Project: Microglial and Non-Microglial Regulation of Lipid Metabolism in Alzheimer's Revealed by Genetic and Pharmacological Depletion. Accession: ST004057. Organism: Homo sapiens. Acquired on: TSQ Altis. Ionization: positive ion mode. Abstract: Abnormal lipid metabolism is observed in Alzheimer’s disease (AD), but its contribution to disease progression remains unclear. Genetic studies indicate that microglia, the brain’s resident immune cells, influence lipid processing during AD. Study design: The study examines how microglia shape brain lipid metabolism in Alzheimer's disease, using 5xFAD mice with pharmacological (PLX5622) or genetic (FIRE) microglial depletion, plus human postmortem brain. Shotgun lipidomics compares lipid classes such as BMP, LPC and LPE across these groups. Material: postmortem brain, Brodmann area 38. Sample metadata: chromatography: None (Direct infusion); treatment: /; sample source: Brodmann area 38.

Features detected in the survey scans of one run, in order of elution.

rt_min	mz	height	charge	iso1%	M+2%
0.05	598.4	1.7e5	-	-	-
0.09	516.5	4.4e5	-	-	-
0.09	741.9	6.7e4	-	-	-
0.10	768.0	4.8e4	-	-	-
0.10	798.0	4.0e4	-	-	-
0.11	578.4	2.5e5	-	-	-
0.11	590.7	1.9e5	-	-	-
0.11	560.1	1.4e5	-	-	-
0.11	685.0	7.5e4	-	-	-
0.12	495.8	2.5e5	-	-	-
0.12	641.4	1.2e5	-	-	-
0.12	483.5	1.0e5	-	-	-
0.12	726.8	7.9e4	-	-	-
0.14	703.7	6.8e4	-	-	-
0.15	705.6	9.1e4	-	-	-
0.15	485.5	8.5e4	-	-	-
0.15	824.2	6.3e4	-	-	-
0.15	688.9	6.1e4	-	-	-
0.16	639.0	9.7e4	-	-	-
0.17	511.3	3.0e5	-	-	-
0.17	740.9	8.7e4	-	-	-
0.17	702.1	6.5e4	-	-	-
0.19	578.8	1.3e5	-	-	-
0.19	632.5	9.5e4	-	-	-
0.19	642.8	5.6e4	-	-	-
0.19	537.6	4.3e4	-	-	-
0.20	728.0	5.8e4	-	-	-
0.20	770.9	5.6e4	-	-	-
0.21	595.8	8.7e4	-	-	-
0.22	624.1	1.4e5	-	-	-
0.22	647.0	9.1e4	-	-	-
0.22	685.9	3.9e4	-	-	-
0.23	575.4	2.3e5	-	-	-
0.23	656.9	1.4e5	-	-	-
0.23	542.8	1.3e5	-	-	-
0.23	617.6	9.9e4	-	-	-
0.23	604.5	8.1e4	-	-	-
